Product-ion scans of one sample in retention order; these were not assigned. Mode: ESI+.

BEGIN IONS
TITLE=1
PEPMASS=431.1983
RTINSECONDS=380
431.204 100
371.120 15
373.122 14
429.323 6
372.124 5
352.219 5
429.236 5
374.125 4
220.170 4
122.099 4
332.226 4
335.120 4
397.235 4
279.224 4
END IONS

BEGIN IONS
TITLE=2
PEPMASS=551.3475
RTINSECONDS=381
465.249 100
466.256 40
126.070 38
200.000 36
289.199 35
175.114 32
145.096 31
188.096 31
183.097 30
549.368 30
315.119 28
407.153 28
549.328 28
149.137 27
END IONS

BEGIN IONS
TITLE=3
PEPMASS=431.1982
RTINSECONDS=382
371.119 100
373.117 75
372.126 34
307.161 17
374.120 15
332.183 13
429.263 13
429.325 11
429.186 10
265.148 9
312.123 8
371.160 8
372.829 8
151.031 8
END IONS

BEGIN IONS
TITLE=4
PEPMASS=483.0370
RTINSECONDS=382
447.067 100
483.042 67
449.062 48
448.071 24
481.269 14
135.002 12
165.086 10
441.286 10
188.055 9
447.123 8
450.073 8
256.174 8
187.085 8
163.112 8
END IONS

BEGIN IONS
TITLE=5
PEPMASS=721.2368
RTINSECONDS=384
373.117 100
371.120 92
374.120 20
372.120 15
371.179 6
147.083 6
412.287 5
341.265 4
375.124 4
378.291 4
292.212 4
366.119 4
543.673 4
119.100 4
END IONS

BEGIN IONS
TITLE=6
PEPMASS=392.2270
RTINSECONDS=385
251.200 100
109.102 71
105.071 66
357.298 62
215.177 58
169.022 55
265.133 47
281.109 47
356.294 45
357.224 45
97.113 43
252.203 43
260.206 43
377.289 43
END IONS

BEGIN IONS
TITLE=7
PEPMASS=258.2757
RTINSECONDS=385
258.278 100
256.261 12
126.050 10
151.010 9
227.043 9
252.104 8
218.979 8
236.082 8
97.102 8
98.975 8
172.099 8
120.878 8
140.143 8
173.095 8
END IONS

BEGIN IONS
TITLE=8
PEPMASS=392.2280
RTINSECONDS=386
392.233 100
389.263 1
213.067 1
354.270 1
180.895 1
276.193 1
324.017 1
149.045 1
223.126 1
275.155 1
306.993 1
311.166 1
207.081 1
305.130 1
END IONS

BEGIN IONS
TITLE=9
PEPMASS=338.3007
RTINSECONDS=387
338.304 100
207.099 32
224.200 22
242.212 19
226.216 17
240.194 16
208.101 12
148.084 9
241.202 8
251.201 7
252.230 7
110.104 6
275.240 6
156.137 6
END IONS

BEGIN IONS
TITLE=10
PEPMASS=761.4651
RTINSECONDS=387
392.232 100
394.229 36
393.234 22
394.270 18
395.273 8
365.271 3
395.231 3
END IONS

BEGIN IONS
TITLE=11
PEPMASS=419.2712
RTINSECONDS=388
419.275 100
293.131 7
416.235 6
207.104 6
182.862 5
333.155 5
359.202 5
103.987 5
149.139 5
392.256 5
292.134 5
155.074 4
417.137 4
216.919 4
END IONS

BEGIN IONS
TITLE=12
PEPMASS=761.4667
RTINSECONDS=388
392.231 100
394.271 44
394.231 25
393.235 20
395.274 13
395.228 9
375.254 9
419.099 9
219.141 8
105.072 7
310.185 7
301.042 7
431.229 7
390.280 6
END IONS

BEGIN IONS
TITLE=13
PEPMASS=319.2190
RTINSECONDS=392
319.223 100
115.024 10
156.137 9
160.928 9
233.193 8
317.200 8
279.107 8
131.091 7
207.202 6
304.283 6
134.975 6
270.225 6
317.123 6
END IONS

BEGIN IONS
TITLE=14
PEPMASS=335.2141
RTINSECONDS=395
335.217 100
242.211 38
224.201 27
240.195 20
233.187 19
251.202 17
212.115 17
262.278 16
198.144 15
228.209 15
333.207 15
222.183 15
226.215 15
295.214 15
END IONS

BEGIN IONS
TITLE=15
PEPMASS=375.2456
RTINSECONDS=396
276.194 100
360.282 10
375.248 8
232.128 8
277.192 7
113.096 6
246.182 6
372.714 6
319.220 6
273.128 6
275.185 6
311.048 6
335.232 6
123.100 5
END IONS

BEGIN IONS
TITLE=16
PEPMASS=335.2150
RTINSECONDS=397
335.220 100
224.200 20
240.238 10
268.265 10
222.184 9
242.212 9
226.179 8
258.281 8
226.215 7
320.295 7
184.212 6
313.137 6
240.194 6
254.222 5
END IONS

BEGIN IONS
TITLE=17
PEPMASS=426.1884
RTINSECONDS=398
365.187 100
282.265 81
199.201 79
335.218 73
220.161 71
97.066 70
245.124 67
341.177 66
381.231 66
175.107 64
226.973 64
139.045 60
339.224 60
245.224 57
END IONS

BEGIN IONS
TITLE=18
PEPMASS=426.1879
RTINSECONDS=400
367.244 100
363.056 85
423.219 85
358.045 83
301.177 80
317.143 79
403.803 79
209.149 74
133.088 68
220.933 68
302.972 68
120.976 67
185.195 67
272.054 67
END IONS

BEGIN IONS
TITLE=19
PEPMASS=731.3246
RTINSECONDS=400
419.105 100
337.234 98
335.220 54
420.105 20
338.239 17
729.476 9
727.453 9
336.221 9
189.102 7
536.140 6
331.186 6
728.468 6
327.196 6
346.996 6
END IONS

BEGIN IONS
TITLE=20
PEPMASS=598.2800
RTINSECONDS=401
595.378 100
596.385 95
244.127 60
395.196 43
380.175 39
367.195 31
199.095 30
375.220 28
184.131 27
229.089 27
368.210 27
379.174 27
222.121 27
296.097 27
END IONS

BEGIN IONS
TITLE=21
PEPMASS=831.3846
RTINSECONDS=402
426.195 100
428.190 83
429.191 29
427.194 19
430.188 12
256.276 6
435.082 5
769.236 5
427.254 5
436.320 5
579.232 5
235.929 5
426.358 4
462.241 4
END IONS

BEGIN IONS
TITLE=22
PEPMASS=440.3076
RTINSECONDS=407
440.314 100
437.231 10
206.113 7
302.272 5
313.175 5
421.261 5
356.920 5
153.125 5
189.919 5
233.137 4
146.136 4
331.189 4
174.081 4
369.225 4
END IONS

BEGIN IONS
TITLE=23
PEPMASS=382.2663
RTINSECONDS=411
382.272 100
334.311 12
352.317 3
335.306 2
366.334 2
265.213 2
305.208 1
205.194 1
365.285 1
109.105 1
141.991 1
183.142 1
208.122 1
298.138 1
END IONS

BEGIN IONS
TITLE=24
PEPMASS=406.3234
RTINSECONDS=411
406.328 100
390.201 8
235.202 7
349.175 7
363.189 7
247.166 7
308.099 7
340.222 7
280.929 7
286.315 7
328.276 7
353.192 6
368.220 6
323.058 6
END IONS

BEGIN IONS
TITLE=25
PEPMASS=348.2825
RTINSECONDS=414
346.276 100
261.138 96
156.140 93
158.123 93
205.059 89
233.064 84
207.021 82
345.962 82
330.313 80
221.081 78
END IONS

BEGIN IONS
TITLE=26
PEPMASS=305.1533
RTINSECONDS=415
305.157 100
203.162 38
245.155 34
163.049 34
199.168 33
265.138 32
198.091 30
187.025 29
160.131 28
303.135 28
263.200 27
207.170 26
253.210 26
217.192 24
END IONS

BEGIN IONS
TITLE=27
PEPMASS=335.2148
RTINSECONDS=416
226.131 100
207.107 98
210.192 98
333.246 83
172.920 80
182.147 80
187.047 78
308.226 78
323.187 76
328.186 70
219.217 67
211.012 65
275.191 65
289.182 65
END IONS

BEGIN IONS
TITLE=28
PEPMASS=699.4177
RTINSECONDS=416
699.427 100
348.285 48
349.296 15
377.236 13
696.431 13
496.769 10
204.099 10
186.087 10
419.103 9
521.108 9
288.921 9
121.066 9
153.976 9
389.238 9
END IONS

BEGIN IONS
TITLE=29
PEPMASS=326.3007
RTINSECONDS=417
294.279 100
295.281 19
286.310 5
133.103 5
184.168 4
123.117 4
287.320 3
END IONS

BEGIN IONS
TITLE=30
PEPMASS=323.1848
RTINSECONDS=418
294.279 100
321.245 19
323.186 9
123.115 7
142.122 7
238.132 7
300.918 7
133.051 7
277.176 7
111.120 6
170.151 6
263.899 6
125.142 6
182.153 6
END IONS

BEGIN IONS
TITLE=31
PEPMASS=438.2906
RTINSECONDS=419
350.208 100
420.286 46
351.206 27
299.178 25
351.186 23
214.992 20
351.250 20
435.238 19
338.221 19
303.152 18
332.241 18
402.277 18
198.085 17
349.197 17
END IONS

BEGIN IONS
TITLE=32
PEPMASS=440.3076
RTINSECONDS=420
440.314 100
438.296 11
350.210 7
298.178 4
421.294 3
437.241 3
438.239 3
351.213 2
185.085 2
422.304 2
263.206 2
291.162 2
437.325 2
286.178 2
END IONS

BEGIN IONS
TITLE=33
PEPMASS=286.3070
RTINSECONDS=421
286.310 100
284.330 13
220.940 2
237.221 2
268.303 2
284.296 1
173.152 1
203.988 1
213.160 1
240.886 1
267.225 1
175.127 1
235.215 1
109.102 1
END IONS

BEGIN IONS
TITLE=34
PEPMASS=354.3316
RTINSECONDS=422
354.336 100
256.225 27
238.211 15
240.226 15
225.189 12
351.302 12
236.198 11
339.147 11
352.317 11
185.087 11
152.995 10
330.133 10
305.262 10
308.292 9
END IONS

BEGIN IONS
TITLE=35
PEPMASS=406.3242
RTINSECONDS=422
406.328 100
316.219 11
151.095 9
220.141 9
276.745 8
387.315 8
401.163 8
376.284 8
164.100 7
170.167 7
264.151 7
339.253 7
262.191 7
153.894 7
END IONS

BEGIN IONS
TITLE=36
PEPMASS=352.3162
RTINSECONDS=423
352.321 100
320.297 60
238.219 27
239.218 22
240.227 20
170.154 20
156.104 18
264.217 16
236.209 16
262.252 16
154.126 16
221.192 16
240.201 16
265.217 16
END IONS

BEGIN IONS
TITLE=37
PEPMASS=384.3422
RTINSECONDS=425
196.169 100
334.310 54
366.337 41
384.338 21
352.319 21
335.310 20
197.170 16
265.215 13
198.145 13
367.343 11
382.267 11
368.340 11
336.290 10
299.232 10
END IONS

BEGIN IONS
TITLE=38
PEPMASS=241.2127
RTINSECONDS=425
209.190 100
210.196 13
211.194 11
223.224 8
111.080 7
107.087 7
141.128 7
192.199 6
199.120 6
93.070 5
95.083 5
115.078 5
109.099 5
91.058 5
END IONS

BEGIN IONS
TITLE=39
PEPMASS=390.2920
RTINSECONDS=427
390.297 100
371.239 8
126.090 8
133.084 7
387.303 6
164.102 5
388.197 5
315.158 5
229.125 4
350.892 4
255.970 4
196.988 4
276.191 4
136.069 4
END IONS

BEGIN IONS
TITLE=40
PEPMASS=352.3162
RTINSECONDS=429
352.321 100
228.195 23
226.180 14
212.203 12
210.183 12
350.184 11
211.191 9
213.206 9
229.196 8
334.309 7
350.338 7
208.171 7
350.288 7
320.292 7
END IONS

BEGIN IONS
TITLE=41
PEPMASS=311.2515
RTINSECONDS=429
309.126 100
309.204 91
192.180 69
165.001 66
270.094 66
119.087 63
235.205 61
251.135 60
309.254 60
224.742 59
272.145 56
261.148 54
182.002 53
193.194 51
END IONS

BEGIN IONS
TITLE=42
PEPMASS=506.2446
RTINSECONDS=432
506.249 100
331.145 8
335.335 6
120.086 6
172.005 6
424.252 6
160.079 6
362.253 6
348.265 6
417.877 6
350.214 5
177.091 5
214.082 5
214.986 5
END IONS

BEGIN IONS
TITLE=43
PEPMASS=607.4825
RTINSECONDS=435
311.255 100
319.225 55
312.258 40
320.227 26
321.230 6
313.261 6
308.267 5
327.124 5
313.228 5
173.016 4
352.284 4
323.215 4
493.205 4
559.330 4
END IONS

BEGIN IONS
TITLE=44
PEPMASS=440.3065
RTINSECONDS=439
440.311 100
437.233 24
185.081 23
438.284 23
296.194 21
298.213 18
314.207 16
198.085 16
309.159 15
327.207 15
312.193 14
422.302 14
366.240 14
297.211 12
END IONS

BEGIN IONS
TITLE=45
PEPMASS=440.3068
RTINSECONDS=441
185.082 100
297.209 87
298.211 74
198.088 68
329.196 56
312.197 52
296.198 47
437.229 44
438.286 38
422.302 33
268.165 31
326.212 29
193.133 26
212.111 25
END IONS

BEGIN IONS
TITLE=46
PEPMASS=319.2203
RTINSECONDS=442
319.224 100
149.057 5
285.794 2
149.923 2
317.260 2
227.108 2
317.201 2
269.747 2
261.251 2
276.242 2
298.165 2
107.083 2
276.033 2
244.137 2
END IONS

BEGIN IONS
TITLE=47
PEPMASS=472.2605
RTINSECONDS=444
472.267 100
205.126 20
173.079 19
103.046 11
470.293 11
195.099 10
147.049 9
177.111 9
174.084 9
368.259 8
247.207 8
264.827 8
319.213 8
335.226 8
END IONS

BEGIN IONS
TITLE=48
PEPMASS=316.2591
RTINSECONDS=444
316.263 100
105.074 29
106.072 22
204.136 20
171.171 17
209.895 16
139.153 15
172.175 14
148.077 14
190.127 13
193.875 13
274.204 13
98.108 12
149.055 12
END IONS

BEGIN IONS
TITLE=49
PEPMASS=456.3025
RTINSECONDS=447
456.309 100
199.097 34
231.088 19
438.295 17
424.281 12
439.303 10
200.103 6
242.117 6
425.282 5
216.097 5
174.060 4
454.385 4
226.218 4
105.070 3
END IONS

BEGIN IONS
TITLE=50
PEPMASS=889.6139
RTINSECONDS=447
456.309 100
457.310 57
199.095 26
424.280 15
216.100 15
425.283 14
438.295 11
459.310 10
456.383 9
142.063 9
554.835 9
261.132 9
286.148 8
448.227 8
END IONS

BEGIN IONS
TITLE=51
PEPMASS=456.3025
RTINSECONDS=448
456.309 100
199.097 57
231.087 14
242.114 11
438.299 10
424.281 6
216.100 5
425.287 5
408.287 5
200.100 4
439.306 4
142.062 3
454.386 3
170.057 2
END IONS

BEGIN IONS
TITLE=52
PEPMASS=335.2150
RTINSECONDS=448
335.219 100
303.193 92
304.195 16
223.958 9
166.115 9
288.066 7
274.336 7
295.022 7
309.114 7
197.201 6
214.913 6
251.197 6
175.151 6
109.100 6
END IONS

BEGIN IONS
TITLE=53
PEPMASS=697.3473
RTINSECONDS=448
697.355 100
637.336 64
638.336 16
620.333 14
321.107 13
578.306 12
619.321 11
381.128 10
559.293 10
411.246 9
253.147 9
695.601 9
279.190 9
189.053 9
END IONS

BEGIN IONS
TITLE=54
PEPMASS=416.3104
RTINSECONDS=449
384.288 100
105.071 28
202.124 22
385.294 19
148.076 14
203.129 9
247.147 9
416.315 8
220.203 8
220.127 7
197.183 7
126.103 7
333.217 7
141.059 6
END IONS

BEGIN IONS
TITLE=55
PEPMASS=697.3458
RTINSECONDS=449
697.354 100
637.332 36
638.337 11
429.267 8
321.108 8
619.323 6
226.950 6
639.337 5
279.195 5
381.135 5
288.920 4
620.335 3
577.326 3
413.131 3
END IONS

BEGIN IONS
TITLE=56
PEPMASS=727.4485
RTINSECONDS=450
727.457 100
504.292 10
226.953 10
315.122 10
386.346 8
113.024 8
289.937 7
211.157 7
454.226 7
456.311 7
525.273 7
643.175 7
224.172 7
429.248 7
END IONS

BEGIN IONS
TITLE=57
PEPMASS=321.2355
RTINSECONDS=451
321.240 100
319.225 15
107.126 5
223.121 4
278.914 4
306.348 4
156.906 4
275.197 4
277.968 4
272.917 4
255.896 3
135.000 3
305.196 3
165.088 3
END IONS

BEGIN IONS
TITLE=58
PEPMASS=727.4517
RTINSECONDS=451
727.461 100
250.140 4
373.207 4
473.271 3
303.204 3
504.308 3
232.132 3
210.148 3
251.146 3
440.298 3
181.924 2
283.131 2
662.713 2
313.281 2
END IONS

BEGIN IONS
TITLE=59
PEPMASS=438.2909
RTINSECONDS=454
438.297 100
310.179 13
435.333 12
230.158 10
199.098 10
212.101 8
97.099 8
231.212 7
391.275 7
217.101 7
183.086 7
436.266 7
263.199 7
281.176 7
END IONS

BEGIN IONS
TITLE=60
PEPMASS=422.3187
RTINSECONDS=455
422.323 100
404.312 19
390.297 10
165.113 10
122.058 9
136.073 8
197.102 8
420.309 8
180.101 6
263.200 6
164.106 5
208.131 5
391.297 4
262.185 4
END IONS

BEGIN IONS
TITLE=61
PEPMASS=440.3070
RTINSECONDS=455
310.177 100
440.313 84
438.296 56
422.309 14
309.165 13
311.178 10
163.117 9
155.087 8
198.105 7
124.078 7
291.892 7
257.181 6
137.097 6
114.091 6
END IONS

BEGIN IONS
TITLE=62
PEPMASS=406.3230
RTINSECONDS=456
404.314 100
235.191 31
234.187 18
264.198 13
145.103 11
167.037 11
226.149 11
179.127 10
372.291 10
185.106 10
236.198 10
326.818 10
285.208 9
342.178 9
END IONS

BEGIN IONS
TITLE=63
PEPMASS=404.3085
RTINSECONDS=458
404.313 100
197.170 7
263.202 7
213.170 5
214.169 5
401.260 5
368.354 4
235.200 4
402.323 4
307.307 4
119.083 4
289.185 4
222.183 4
265.155 4
END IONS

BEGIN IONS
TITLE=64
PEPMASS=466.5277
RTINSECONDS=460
466.533 100
327.930 14
463.298 11
180.069 10
464.408 10
386.843 9
404.419 8
324.067 8
434.326 8
157.099 8
280.869 8
327.866 8
350.802 8
283.189 8
END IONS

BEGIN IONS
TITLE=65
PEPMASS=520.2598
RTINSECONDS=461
520.266 100
517.365 11
205.120 10
345.162 10
122.093 8
231.081 7
408.250 7
205.167 7
244.165 7
417.239 7
158.961 6
215.082 6
441.151 6
474.859 6
END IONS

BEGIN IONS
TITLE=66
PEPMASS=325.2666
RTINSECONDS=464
325.271 100
95.047 13
285.278 11
286.315 10
277.096 9
203.182 9
224.745 8
231.003 8
244.050 8
287.320 8
172.935 7
267.158 7
247.210 7
323.221 7
END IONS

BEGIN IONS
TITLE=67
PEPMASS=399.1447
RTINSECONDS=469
149.058 100
397.183 87
397.232 87
397.286 82
320.224 79
319.224 66
114.129 64
307.914 64
226.008 63
354.866 62
256.901 60
362.184 60
343.870 57
195.046 56
END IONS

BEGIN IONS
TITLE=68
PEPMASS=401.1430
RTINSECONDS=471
399.150 100
319.223 20
399.214 12
321.234 8
399.280 7
399.322 7
188.916 7
398.219 7
293.201 7
320.245 7
283.976 7
150.055 6
295.186 6
299.170 6
END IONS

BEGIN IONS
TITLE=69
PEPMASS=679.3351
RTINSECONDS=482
679.340 100
231.064 10
411.249 10
261.183 10
121.064 9
363.116 8
105.072 7
471.270 7
321.115 7
235.111 6
610.810 6
227.115 6
620.380 6
599.334 6
END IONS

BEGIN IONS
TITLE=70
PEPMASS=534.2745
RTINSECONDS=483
245.117 100
226.955 78
205.118 72
532.335 59
532.399 55
531.315 54
514.789 53
359.183 52
174.028 48
168.091 45
219.919 44
497.870 44
272.092 43
330.914 42
END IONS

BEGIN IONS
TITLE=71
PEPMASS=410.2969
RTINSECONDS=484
410.302 100
402.181 12
392.312 11
220.933 10
280.879 10
407.346 9
347.237 9
231.094 9
325.172 9
299.183 8
340.086 8
251.200 8
247.032 8
318.201 7
END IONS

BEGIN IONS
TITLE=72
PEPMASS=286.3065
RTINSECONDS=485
286.311 100
284.293 16
220.934 9
206.183 3
243.230 3
284.184 3
153.105 3
207.094 3
245.922 3
123.115 3
143.995 3
97.100 3
214.228 3
253.106 3
END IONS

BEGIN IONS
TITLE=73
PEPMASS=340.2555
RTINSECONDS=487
340.261 100
211.067 8
201.077 8
337.237 7
211.111 7
257.296 7
279.054 7
224.915 7
293.213 6
270.136 6
279.769 6
245.224 6
299.087 6
293.281 6
END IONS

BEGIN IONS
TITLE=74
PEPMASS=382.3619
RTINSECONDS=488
322.310 100
266.223 48
349.328 28
134.107 26
135.125 24
152.973 24
107.091 24
323.303 24
113.063 24
172.182 23
153.157 23
170.092 22
184.971 22
296.906 22
END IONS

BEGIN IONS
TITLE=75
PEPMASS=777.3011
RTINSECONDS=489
399.151 100
401.147 87
400.155 25
319.221 12
402.156 11
404.310 7
320.220 6
465.795 5
357.241 5
403.153 5
183.003 4
226.951 4
376.336 4
288.211 4
END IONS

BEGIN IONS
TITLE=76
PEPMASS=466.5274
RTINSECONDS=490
466.534 100
365.263 12
401.146 8
463.774 8
399.155 7
387.247 6
427.403 5
365.232 5
464.296 4
402.154 4
357.246 3
410.833 3
463.239 3
112.119 3
END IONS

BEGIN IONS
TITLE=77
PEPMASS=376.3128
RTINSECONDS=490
265.217 100
247.205 64
205.198 56
171.175 50
109.105 38
358.313 37
107.088 36
167.111 34
183.140 33
266.219 32
341.207 32
97.101 32
108.092 32
242.994 32
END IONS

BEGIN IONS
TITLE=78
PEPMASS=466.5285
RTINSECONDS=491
466.535 100
463.310 9
242.282 5
330.911 5
379.139 5
265.103 5
366.222 5
326.879 5
135.010 5
141.963 5
167.030 5
463.267 5
295.265 4
456.206 4
END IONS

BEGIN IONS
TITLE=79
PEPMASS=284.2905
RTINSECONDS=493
228.231 100
229.234 25
247.241 17
133.074 12
265.258 11
115.095 11
109.099 11
102.091 10
135.114 10
142.127 10
208.206 10
116.106 9
268.298 9
115.073 8
END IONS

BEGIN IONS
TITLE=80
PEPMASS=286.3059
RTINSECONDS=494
284.296 100
286.310 95
228.232 4
215.202 4
262.140 3
257.258 3
208.967 3
159.116 3
267.191 3
END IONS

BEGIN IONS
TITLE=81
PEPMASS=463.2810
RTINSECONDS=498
173.014 100
308.327 95
389.227 81
141.054 79
286.066 69
197.078 68
242.284 68
379.127 68
243.124 64
148.108 63
259.934 63
316.856 63
353.226 63
346.873 56
END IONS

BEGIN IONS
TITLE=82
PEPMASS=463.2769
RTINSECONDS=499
463.274 100
452.290 45
418.333 43
460.283 42
393.041 39
393.215 39
353.230 38
389.223 38
398.930 38
433.249 36
223.068 35
195.094 32
226.952 31
398.366 31
END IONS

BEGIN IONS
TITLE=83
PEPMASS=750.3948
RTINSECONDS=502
709.377 100
712.387 43
711.378 34
710.380 28
217.109 17
684.448 12
406.792 10
612.390 10
375.231 9
552.966 9
239.156 8
212.078 8
521.749 8
750.397 8
END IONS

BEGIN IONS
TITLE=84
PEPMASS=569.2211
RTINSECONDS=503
569.228 100
362.926 13
567.311 12
226.949 10
566.453 9
294.938 9
249.993 7
388.097 7
401.162 7
456.856 7
254.114 6
287.684 6
380.314 6
566.262 6
END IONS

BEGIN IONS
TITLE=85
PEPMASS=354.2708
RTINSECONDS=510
151.041 100
288.914 66
241.158 57
318.168 56
233.064 50
220.936 47
336.254 47
137.099 44
336.283 43
310.918 42
296.295 41
END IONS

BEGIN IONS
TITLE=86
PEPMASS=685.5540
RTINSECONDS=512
354.276 100
355.282 26
683.431 19
353.275 7
330.006 6
355.230 6
665.006 6
350.907 5
506.223 5
457.848 5
597.348 5
309.135 5
353.312 4
291.226 4
END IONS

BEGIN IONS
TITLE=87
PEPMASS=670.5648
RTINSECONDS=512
354.277 100
340.290 24
355.282 19
339.287 14
158.965 7
401.929 7
667.400 7
168.132 6
301.145 6
237.157 6
339.345 6
499.225 6
401.754 6
532.239 6
END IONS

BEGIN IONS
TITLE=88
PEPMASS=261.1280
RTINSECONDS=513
261.131 100
259.281 16
259.114 12
258.281 10
259.076 9
243.137 7
217.160 6
259.042 5
231.175 5
174.120 5
240.105 5
171.032 5
259.225 4
170.915 4
END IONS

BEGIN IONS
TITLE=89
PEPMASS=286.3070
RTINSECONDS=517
286.310 100
284.295 10
244.897 4
249.182 4
268.308 4
163.150 3
232.145 3
255.098 3
252.211 3
283.289 3
284.333 3
191.141 3
104.034 3
245.879 3
END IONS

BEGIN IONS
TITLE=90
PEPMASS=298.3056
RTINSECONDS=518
298.309 100
228.230 19
242.252 13
241.152 6
243.261 6
252.236 5
296.803 5
140.136 5
258.271 5
158.151 5
233.225 5
281.248 5
210.218 4
END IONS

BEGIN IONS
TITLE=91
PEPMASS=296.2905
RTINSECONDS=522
158.962 100
228.232 100
226.956 89
276.199 75
208.220 74
257.248 68
279.141 68
145.012 67
179.109 67
183.005 66
278.282 60
217.952 59
256.161 54
191.092 53
END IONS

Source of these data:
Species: Cyanobacteria
Instrument: maXis
Study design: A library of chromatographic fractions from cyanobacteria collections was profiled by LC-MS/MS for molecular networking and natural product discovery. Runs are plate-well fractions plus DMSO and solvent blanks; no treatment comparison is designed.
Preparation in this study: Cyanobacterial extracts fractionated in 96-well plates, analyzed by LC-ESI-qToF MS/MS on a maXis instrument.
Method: LC-ESI-qToF MS/MS, maXis
Study: Cyanobacteria
Accession: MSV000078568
